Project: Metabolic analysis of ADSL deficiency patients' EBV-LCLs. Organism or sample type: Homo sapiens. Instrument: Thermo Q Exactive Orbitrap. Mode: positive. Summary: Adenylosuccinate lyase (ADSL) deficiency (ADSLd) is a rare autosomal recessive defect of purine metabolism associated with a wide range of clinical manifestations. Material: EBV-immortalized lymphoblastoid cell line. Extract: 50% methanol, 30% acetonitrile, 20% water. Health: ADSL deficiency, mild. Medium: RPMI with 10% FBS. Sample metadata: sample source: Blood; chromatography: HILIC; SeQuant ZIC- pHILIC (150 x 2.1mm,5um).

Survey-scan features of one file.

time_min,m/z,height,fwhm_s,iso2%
9.12,342.202,1.3e5,20,-
9.12,154.086,1.2e5,93,-
9.12,115.095,1.1e5,19,-
9.12,212.112,1.0e5,11,-
9.12,158.118,1.0e5,25,-
9.12,118.082,8.0e4,32,-
9.14,420.015,4.0e5,21,-
9.14,233.063,1.7e5,23,-
9.14,212.010,1.2e5,33,-
9.14,236.081,1.1e5,5,-
9.14,232.040,1.0e5,11,-
9.14,236.113,9.8e4,31,-
9.14,402.128,9.6e4,19,-
9.16,145.097,2.6e5,123,-
9.16,126.017,2.4e5,8,-
9.16,200.173,2.2e5,122,-
9.16,245.080,1.6e5,13,-
9.16,170.081,1.5e5,98,-
9.16,567.011,1.3e5,19,-
9.16,111.044,1.2e5,37,-
9.16,171.138,8.6e4,9,-
9.18,398.033,6.9e5,18,-
9.18,132.065,6.4e5,4,-
9.18,212.064,2.8e5,6,-
9.18,212.081,1.9e5,15,-
9.18,506.088,1.9e5,19,-
9.18,202.107,1.6e5,102,-
9.18,186.113,1.3e5,36,-
9.18,183.102,1.1e5,21,-
9.18,212.123,1.1e5,9,-
9.18,171.105,9.1e4,33,-
9.18,125.983,8.7e4,7,-
9.18,380.112,8.5e4,11,-
9.18,154.044,8.3e4,38,-
9.18,101.068,8.3e4,49,-
9.20,214.099,5.0e5,43,-
9.20,330.008,4.9e5,126,-
9.20,126.008,2.8e5,6,-
9.20,382.201,2.3e5,21,-
9.20,188.092,2.0e5,105,-
9.20,126.037,2.0e5,9,-
9.20,273.018,1.8e5,21,-
9.20,225.123,1.4e5,28,-
9.20,432.068,1.2e5,28,-
9.20,126.014,1.0e5,15,-
9.20,518.092,8.5e4,6,-
9.20,395.356,8.0e4,21,-
9.22,315.158,9.1e5,34,-
9.22,212.085,5.0e5,48,-
9.22,212.087,4.3e5,43,-
9.22,523.048,4.2e5,14,-
9.22,773.077,3.1e5,12,-
9.22,359.092,3.0e5,19,-
9.22,570.179,2.8e5,20,-
9.22,186.076,2.3e5,121,-
9.22,332.005,1.7e5,110,-
9.22,430.071,1.3e5,73,-
9.22,692.024,1.3e5,14,-
9.22,240.170,1.2e5,33,-
9.22,525.043,1.0e5,10,-
9.22,306.181,1.0e5,17,-
9.22,168.069,9.2e4,58,-
9.22,328.160,8.2e4,13,-
9.24,111.117,6.9e5,228,-
9.24,484.106,5.0e5,16,-
9.24,108.011,4.8e5,16,-
9.24,251.000,4.1e5,185,-
9.24,98.984,3.1e5,24,-
9.24,196.080,2.6e5,45,-
9.24,545.030,1.9e5,16,-
9.24,648.062,1.7e5,12,-
9.24,212.180,1.2e5,11,-
9.24,130.050,1.2e5,15,-
9.24,150.000,1.2e5,18,-
9.24,421.599,1.2e5,10,-
9.24,670.044,1.2e5,14,-
9.24,288.225,1.1e5,11,-
9.24,626.080,1.0e5,9,-
9.24,109.101,8.0e4,25,-
9.24,199.180,7.8e4,36,-
9.26,127.021,5.1e5,14,-
9.26,212.106,4.6e5,60,-
9.26,189.030,3.5e5,21,-
9.26,376.051,3.3e5,11,-
9.26,423.183,2.4e5,31,-
9.26,609.120,1.4e5,10,-
9.26,215.125,1.3e5,22,-
9.26,198.185,1.3e5,20,-
9.26,401.195,1.2e5,18,-
9.26,360.213,1.0e5,14,-
9.26,775.072,9.5e4,5,-
9.26,611.184,7.8e4,15,-
9.28,105.074,5.4e5,76,-
9.28,149.023,3.1e5,165,-
9.28,252.997,2.7e5,117,-
9.28,215.094,2.4e5,39,-
9.28,127.019,2.0e5,14,-
9.28,795.058,1.7e5,10,-
9.28,126.028,1.6e5,14,-
9.28,501.066,1.6e5,10,-
9.28,168.066,1.3e5,26,-
9.28,112.051,1.2e5,11,-
9.28,180.159,1.2e5,17,-
9.28,107.060,8.9e4,9,-
9.28,179.128,8.1e4,12,-
9.28,817.039,8.1e4,11,-
9.31,346.032,2.4e5,102,-
9.31,141.066,1.5e5,97,-
9.31,270.148,1.4e5,39,-
9.31,316.162,1.3e5,25,-
9.31,464.636,1.1e5,12,-
9.31,405.189,1.0e5,14,-
9.31,212.075,9.0e4,15,-
9.31,227.139,8.8e4,10,-
9.31,184.073,8.5e4,12,-
9.31,297.148,8.0e4,24,-
9.33,212.104,3.7e5,39,-
9.33,295.000,3.2e5,25,-
9.33,215.103,1.6e5,21,-
9.33,246.022,1.4e5,16,-
9.33,89.071,1.2e5,47,-
9.33,169.097,1.1e5,23,-
9.35,139.050,1.8e5,14,-
9.35,190.127,1.6e5,22,-
9.35,180.102,1.4e5,19,-
9.35,220.182,9.3e4,69,-
9.35,413.119,8.7e4,11,-
9.35,117.091,8.6e4,11,-
9.35,225.148,8.6e4,14,-
9.37,126.055,3.3e5,25,-
9.37,191.111,3.1e5,127,-
9.37,198.124,2.0e5,30,-
9.37,212.109,1.7e5,35,-
9.37,212.124,1.5e5,16,-
9.37,222.170,1.3e5,92,-
9.37,197.117,1.1e5,22,-
9.37,232.118,1.1e5,20,-
9.37,214.117,1.1e5,26,-
9.37,588.992,9.5e4,6,-
9.37,296.150,8.2e4,17,-
9.39,279.159,3.5e5,121,-
9.39,441.997,2.2e5,10,-
9.39,383.217,1.9e5,97,-
9.39,196.064,1.9e5,10,-
9.39,463.979,1.7e5,9,-
9.39,244.118,1.5e5,71,-
9.39,145.134,1.3e5,29,-
9.39,184.097,1.2e5,14,-
9.39,356.975,1.0e5,10,-
9.39,592.160,9.8e4,10,-
9.39,155.081,9.5e4,60,-
9.39,171.120,8.4e4,12,-
9.41,90.055,8.5e5,5,-
9.41,132.060,5.0e5,9,-
9.41,176.092,4.2e5,27,-
9.41,132.050,3.3e5,7,-
9.41,316.982,3.1e5,14,-
9.41,127.050,2.5e5,98,-
9.41,231.134,1.2e5,24,-
9.41,218.110,1.1e5,6,-
9.41,426.058,9.3e4,6,-
9.41,251.175,9.0e4,11,-
9.41,298.097,8.8e4,19,-
9.41,404.076,8.7e4,6,-
9.43,209.978,2.6e5,14,-
9.43,132.023,1.9e5,7,-
9.43,205.118,1.8e5,10,-
9.43,143.118,1.6e5,107,-
9.43,325.143,1.6e5,12,-
9.43,199.108,1.2e5,6,-
9.43,237.170,1.2e5,10,-
9.43,172.110,1.2e5,81,-
9.43,239.089,1.1e5,12,-
9.43,212.178,1.1e5,17,-
9.43,87.092,8.8e4,16,-
9.43,269.111,8.7e4,10,-
9.43,200.201,8.4e4,11,-
9.45,132.070,7.5e5,5,-
9.45,381.073,3.2e5,15,-
9.45,217.070,1.0e5,10,-
9.45,224.186,8.4e4,11,-
9.45,439.382,8.4e4,11,-
9.47,275.950,1.1e5,11,-
9.47,210.113,9.3e4,10,-
9.47,337.176,8.9e4,14,-
9.49,173.092,4.4e5,17,-
9.49,216.022,3.4e5,12,-
9.49,212.128,2.3e5,9,-
9.49,191.103,1.8e5,12,-
9.49,323.026,1.7e5,10,-
9.49,185.092,1.4e5,9,-
9.49,332.075,1.4e5,14,-
9.49,476.306,1.3e5,9,-
9.49,335.158,1.2e5,14,-
9.49,236.081,1.1e5,10,-
9.49,158.097,1.1e5,9,-
9.49,460.063,1.0e5,4,-
9.49,174.076,9.1e4,11,-
9.51,133.063,4.9e5,11,-
9.51,194.102,4.8e5,35,-
9.51,176.029,3.4e5,10,-
9.51,339.621,3.0e5,15,-
9.51,105.042,2.7e5,22,-
9.51,427.154,2.2e5,14,-
9.51,212.081,1.4e5,16,-
9.51,656.251,1.0e5,7,-
9.53,132.117,4.8e5,6,-
9.53,281.994,1.2e5,9,-
9.56,230.096,4.5e5,14,-
9.56,236.150,3.7e5,16,-
9.56,263.074,2.3e5,11,-
9.56,196.073,2.2e5,10,-
9.56,149.117,1.7e5,16,-
9.56,387.117,1.6e5,6,-
9.56,152.071,1.5e5,5,-
9.58,465.208,2.4e5,6,-
9.60,576.234,2.5e5,5,-
9.60,87.078,2.3e5,6,-
9.64,139.018,9.6e5,91,-
9.64,249.156,2.5e5,13,-
9.66,365.146,3.6e5,12,-
9.66,239.149,3.0e5,11,-
9.66,168.946,2.9e5,29,-
9.66,234.918,2.8e5,25,-
9.66,231.098,8.5e4,12,-
9.68,136.048,8.9e5,15,-
9.68,115.050,4.0e5,9,-
9.68,325.154,3.2e5,11,-
9.68,290.134,3.1e5,10,-
9.68,72.055,2.4e5,14,-
9.68,176.041,2.4e5,9,-
9.68,496.216,1.4e5,10,-
9.70,131.082,4.4e5,16,-
9.72,162.112,6.0e5,5,-
9.72,95.060,5.8e5,163,-
9.72,72.056,2.8e5,6,-
9.72,170.033,2.6e5,9,-
9.74,112.087,3.4e5,35,-
9.74,131.709,3.0e5,9,-
9.78,452.394,2.2e5,22,-
9.78,235.025,1.2e5,14,-
9.81,380.337,1.7e5,19,-
9.81,202.922,1.0e5,15,-
9.81,206.102,8.5e4,15,-
9.83,596.076,3.1e5,10,-
9.83,253.180,2.5e5,27,-
9.83,270.181,9.1e4,15,-
9.85,178.059,7.2e5,23,-
9.85,176.092,2.5e5,19,-
9.85,114.055,1.8e5,18,-
9.85,536.165,1.7e5,20,-
9.85,101.060,1.7e5,5,-
9.85,174.112,1.6e5,19,-
9.85,256.175,1.4e5,8,-
9.85,610.183,1.4e5,20,-
9.85,216.123,1.3e5,5,-
9.87,136.062,7.5e5,19,-
9.87,108.056,6.4e5,18,-
9.87,212.084,3.4e5,8,-
9.87,159.076,3.2e5,14,-
9.87,140.011,2.4e5,18,-
9.87,491.179,1.7e5,6,-
9.87,142.086,1.6e5,14,-
9.87,284.993,1.6e5,10,-
9.87,198.113,1.4e5,9,-
9.87,193.134,1.3e5,16,-
9.87,204.123,1.1e5,16,-
9.87,130.123,1.1e5,14,-
9.87,364.342,1.0e5,20,-
9.87,210.113,9.6e4,6,-
9.87,170.129,9.1e4,5,-
9.87,488.234,9.0e4,11,-
9.89,194.102,2.6e5,13,-
9.89,125.107,2.0e5,14,-
9.89,186.076,2.0e5,23,-
9.89,144.066,1.3e5,11,-
9.89,496.420,1.3e5,24,-
9.89,290.161,1.2e5,10,-
9.89,105.954,1.2e5,14,-
9.89,151.032,1.1e5,14,-
9.89,432.068,1.1e5,15,-
9.89,222.170,1.1e5,15,-
9.89,324.985,1.1e5,4,-
9.89,199.180,8.4e4,13,-
9.91,153.991,3.6e5,14,-
9.91,193.983,3.1e5,13,-
9.91,261.121,2.7e5,19,-
9.91,123.055,2.3e5,18,-
9.91,138.066,2.2e5,17,-
9.91,173.092,2.2e5,21,-
9.91,172.097,2.0e5,19,-
9.91,300.202,1.8e5,17,-
9.91,212.063,1.8e5,9,-
9.91,424.363,1.7e5,14,-
9.91,320.243,1.6e5,15,-
9.91,170.081,1.5e5,15,-
9.91,139.050,1.4e5,6,-
9.91,198.185,1.4e5,13,-
9.91,218.102,1.1e5,9,-
9.91,215.103,1.1e5,20,-
9.91,273.167,1.1e5,19,-
9.91,254.139,1.1e5,8,-
9.91,206.140,1.0e5,16,-
9.91,156.057,8.8e4,6,-
9.91,184.133,8.7e4,15,-
9.91,182.118,8.5e4,9,-
9.91,225.123,8.1e4,11,-
9.93,251.124,7.2e5,13,-
9.93,111.067,2.8e5,15,-
9.93,158.081,2.3e5,16,-
9.93,365.079,1.9e5,10,-
9.93,92.016,1.8e5,10,-
9.93,213.123,1.3e5,20,-
9.93,210.170,1.1e5,20,-
9.93,156.102,1.0e5,9,-
9.93,168.123,1.0e5,14,-
9.93,280.165,9.7e4,8,-
9.93,335.157,9.3e4,13,-
9.93,140.071,9.3e4,10,-
9.93,299.947,9.3e4,10,-
9.93,244.079,8.9e4,6,-
9.95,111.055,7.0e5,11,-
9.95,126.055,3.4e5,20,-
9.95,105.042,3.2e5,18,-
9.95,145.097,2.4e5,18,-
9.95,191.111,2.2e5,18,-
9.95,256.165,2.1e5,22,-
9.95,204.087,2.1e5,18,-
9.95,188.092,1.8e5,16,-
9.95,193.095,1.7e5,9,-
9.95,117.066,1.7e5,17,-
9.95,145.134,1.7e5,9,-
9.95,94.065,1.6e5,11,-
9.95,186.124,1.6e5,5,-
9.95,259.955,1.4e5,13,-
9.95,208.108,1.4e5,18,-
9.95,103.087,1.3e5,15,-
9.95,149.117,1.2e5,10,-
9.95,169.097,1.1e5,9,-
9.95,161.092,1.1e5,5,-
9.95,250.988,1.1e5,13,-
9.95,217.118,1.1e5,18,-
9.95,191.093,1.0e5,17,-
9.95,168.066,1.0e5,11,-
9.95,203.103,1.0e5,13,-
9.95,199.108,9.9e4,11,-
9.95,180.159,9.9e4,15,-
9.95,230.186,9.7e4,14,-
9.95,212.180,9.7e4,9,-
9.95,118.082,9.4e4,13,-
9.95,191.128,9.1e4,9,-
9.95,358.050,9.1e4,8,-
9.95,167.107,8.8e4,11,-
9.95,87.092,8.5e4,10,-
9.95,247.129,8.5e4,11,-
9.95,286.201,8.1e4,8,-
9.95,360.047,8.0e4,6,-
9.98,349.118,7.2e5,27,-
9.98,127.050,2.7e5,30,-
9.98,157.074,2.1e5,13,-
9.98,245.149,1.6e5,22,-
9.98,332.005,1.5e5,18,-
9.98,146.081,1.5e5,16,-
9.98,144.927,1.4e5,13,-
9.98,271.166,1.2e5,16,-
9.98,202.107,1.2e5,20,-
9.98,226.068,1.1e5,15,-
9.98,180.102,1.1e5,16,-
9.98,123.092,1.1e5,19,-
9.98,197.117,1.1e5,14,-
9.98,295.166,1.1e5,9,-
9.98,120.102,1.1e5,13,-
9.98,227.139,1.1e5,13,-
9.98,154.086,1.0e5,9,-
9.98,354.285,9.8e4,22,-
9.98,228.269,9.5e4,20,-
9.98,430.071,8.7e4,14,-
9.98,185.129,8.4e4,15,-
9.98,229.118,8.2e4,11,-
9.98,372.186,8.0e4,13,-
9.98,406.202,7.9e4,11,-
9.98,190.050,7.8e4,10,-
10.00,288.225,1.4e5,19,-
10.00,170.118,1.3e5,17,-
10.00,205.118,1.2e5,13,-
10.00,141.066,1.2e5,18,-
10.00,246.133,1.1e5,11,-
10.00,237.170,1.1e5,13,-
10.00,128.107,1.0e5,10,-
10.00,226.107,9.3e4,9,-
10.00,175.108,8.8e4,9,-
10.00,240.170,8.7e4,15,-
10.00,251.176,8.6e4,9,-
10.00,86.096,8.5e4,16,-
10.02,333.168,1.6e5,15,-
10.02,139.050,1.5e5,9,-
10.02,228.123,1.5e5,16,-
10.02,152.071,1.4e5,19,-
10.02,212.112,1.3e5,17,-
10.02,244.118,1.2e5,23,-
